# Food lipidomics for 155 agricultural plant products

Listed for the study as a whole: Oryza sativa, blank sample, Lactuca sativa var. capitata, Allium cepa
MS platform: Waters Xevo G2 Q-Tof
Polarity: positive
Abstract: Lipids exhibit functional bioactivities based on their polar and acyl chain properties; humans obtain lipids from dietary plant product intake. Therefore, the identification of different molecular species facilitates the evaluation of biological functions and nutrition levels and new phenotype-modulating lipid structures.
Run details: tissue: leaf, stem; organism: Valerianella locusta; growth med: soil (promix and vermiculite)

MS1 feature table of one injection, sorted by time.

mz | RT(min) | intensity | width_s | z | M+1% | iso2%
1110.7380 | 9.68 | 7.0e2 | 5 | - | - | -
756.5385 | 9.68 | 5.9e2 | 3 | - | - | -
1050.9020 | 9.68 | 3.4e2 | 6 | - | - | -
1003.8410 | 9.68 | 2.7e2 | 5 | - | - | -
1090.9156 | 9.68 | 3.8e2 | 3 | - | - | -
167.0331 | 9.68 | 3.7e2 | 2 | - | - | -
1004.8486 | 9.68 | 2.9e2 | 7 | - | - | -
716.4895 | 9.69 | 3.6e2 | 4 | - | - | -
392.2865 | 9.70 | 7.7e2 | 4 | - | - | -
1046.8887 | 9.70 | 7.4e2 | 8 | - | - | -
1025.8379 | 9.71 | 6.6e2 | 7 | - | - | -
872.5468 | 9.71 | 5.0e2 | 6 | - | - | -
715.5059 | 9.71 | 3.8e2 | 5 | - | - | -
881.8355 | 9.71 | 3.3e2 | 6 | - | - | -
1035.8865 | 9.71 | 3.0e2 | 6 | - | - | -
782.5656 | 9.71 | 2.9e2 | 6 | - | - | -
1113.7524 | 9.72 | 3.1e2 | 2 | - | - | -
1064.9225 | 9.73 | 4.0e2 | 9 | - | - | -
1024.9012 | 9.74 | 7.8e2 | 5 | - | - | -
688.4954 | 9.74 | 4.2e2 | 7 | - | - | -
171.1491 | 9.74 | 4.1e2 | 13 | - | - | -
712.4882 | 9.74 | 3.0e2 | 5 | - | - | -
949.8478 | 9.74 | 3.0e2 | 4 | - | - | -
1024.9235 | 9.75 | 6.4e2 | 5 | - | - | -
537.4425 | 9.75 | 4.5e2 | 3 | - | - | -
907.8607 | 9.75 | 3.8e2 | 7 | 1 | 83 | -
167.0371 | 9.75 | 3.3e2 | 6 | - | - | -
868.6425 | 9.75 | 3.2e2 | 3 | - | - | -
427.3784 | 9.75 | 3.1e2 | 5 | - | - | -
756.5581 | 9.76 | 6.5e2 | 3 | - | - | -
1110.7734 | 9.76 | 6.4e2 | 8 | - | - | -
713.4833 | 9.76 | 3.5e2 | 2 | - | - | -
129.1032 | 9.77 | 4.9e2 | 3 | - | - | -
948.8537 | 9.77 | 4.3e2 | 6 | - | - | -
883.8183 | 9.77 | 3.3e2 | 3 | - | - | -
984.8636 | 9.78 | 6.9e2 | 4 | - | - | -
1063.9614 | 9.78 | 3.4e2 | 4 | - | - | -
907.8426 | 9.78 | 2.6e2 | 6 | - | - | -
757.5538 | 9.79 | 2.7e2 | 2 | - | - | -
985.8971 | 9.80 | 5.4e2 | 2 | - | - | -
760.5913 | 9.80 | 2.9e2 | 2 | - | - | -
199.1733 | 9.80 | 2.8e2 | 2 | - | - | -
391.2878 | 9.80 | 1.3e3 | 1 | - | - | -
371.3088 | 9.80 | 4.2e2 | 1 | - | - | -
781.5621 | 9.80 | 3.6e2 | 1 | - | - | -
537.4527 | 9.80 | 3.3e2 | 3 | - | - | -
848.8372 | 9.80 | 2.6e2 | 2 | - | - | -
167.0321 | 9.81 | 6.0e2 | 3 | - | - | -
695.4683 | 9.81 | 3.0e2 | 3 | - | - | -
170.1297 | 9.81 | 1.2e3 | 13 | - | - | -
894.5286 | 9.81 | 5.6e2 | 2 | - | - | -
241.2031 | 9.81 | 4.3e2 | 3 | - | - | -
1046.9013 | 9.81 | 3.6e2 | 2 | - | - | -
784.5887 | 9.81 | 3.0e2 | 2 | - | - | -
944.8687 | 9.81 | 5.0e2 | 5 | - | - | -
713.9797 | 9.81 | 4.6e2 | 2 | 2 | 119 | -
872.7991 | 9.81 | 3.6e2 | 2 | - | - | -
129.0986 | 9.81 | 2.8e2 | 2 | - | - | -
945.8624 | 9.82 | 5.1e2 | 2 | 1 | 38 | -
715.4879 | 9.82 | 4.4e2 | 3 | - | - | -
970.8870 | 9.83 | 5.2e2 | 4 | - | - | -
766.6497 | 9.83 | 2.8e2 | 2 | - | - | -
149.0235 | 9.83 | 1.4e3 | 8 | - | - | -
536.4379 | 9.83 | 9.6e2 | 13 | - | - | -
338.3347 | 9.83 | 5.2e2 | 2 | - | - | -
688.4918 | 9.83 | 5.2e2 | 10 | - | - | -
690.4755 | 9.84 | 5.2e2 | 3 | - | - | -
780.5536 | 9.84 | 4.8e2 | 3 | - | - | -
847.8335 | 9.84 | 4.0e2 | 3 | - | - | -
907.8698 | 9.84 | 2.9e2 | 2 | - | - | -
847.8078 | 9.84 | 5.2e2 | 4 | - | - | -
783.5521 | 9.84 | 4.7e2 | 2 | - | - | -
870.8113 | 9.85 | 1.6e3 | 4 | 1 | 78 | -
714.4964 | 9.85 | 1.3e3 | 6 | - | - | -
1062.9062 | 9.85 | 5.6e2 | 1 | - | - | -
716.5094 | 9.85 | 3.0e2 | 4 | - | - | -
905.4929 | 9.85 | 2.9e2 | 2 | - | - | -
575.5147 | 9.85 | 2.6e2 | 2 | - | - | -
832.8162 | 9.85 | 1.0e3 | 4 | - | - | -
149.9317 | 9.85 | 8.8e2 | 10 | - | - | -
873.5676 | 9.85 | 3.8e2 | 4 | - | - | -
1046.8824 | 9.85 | 3.1e2 | 2 | - | - | -
690.5108 | 9.86 | 8.3e2 | 7 | - | - | -
894.5426 | 9.86 | 5.4e2 | 6 | - | - | -
697.6640 | 9.86 | 3.5e2 | 2 | - | - | -
757.5636 | 9.86 | 3.5e2 | 3 | - | - | -
870.8486 | 9.86 | 8.9e2 | 2 | - | - | -
392.2850 | 9.86 | 6.6e2 | 7 | - | - | -
691.5160 | 9.86 | 6.0e2 | 5 | - | - | -
713.4847 | 9.86 | 3.5e2 | 2 | - | - | -
129.1019 | 9.86 | 3.4e2 | 3 | - | - | -
1053.8777 | 9.86 | 3.2e2 | 2 | 1 | 36 | -
784.5910 | 9.86 | 2.9e2 | 1 | - | - | -
147.9316 | 9.87 | 1.3e3 | 13 | - | - | -
859.7880 | 9.87 | 5.4e2 | 2 | - | - | -
425.7960 | 9.87 | 3.0e2 | 4 | - | - | -
279.1582 | 9.87 | 5.2e2 | 1 | - | - | -
895.5427 | 9.87 | 4.4e2 | 6 | - | - | -
832.7849 | 9.87 | 4.3e2 | 4 | - | - | -
911.8539 | 9.87 | 3.8e2 | 2 | - | - | -
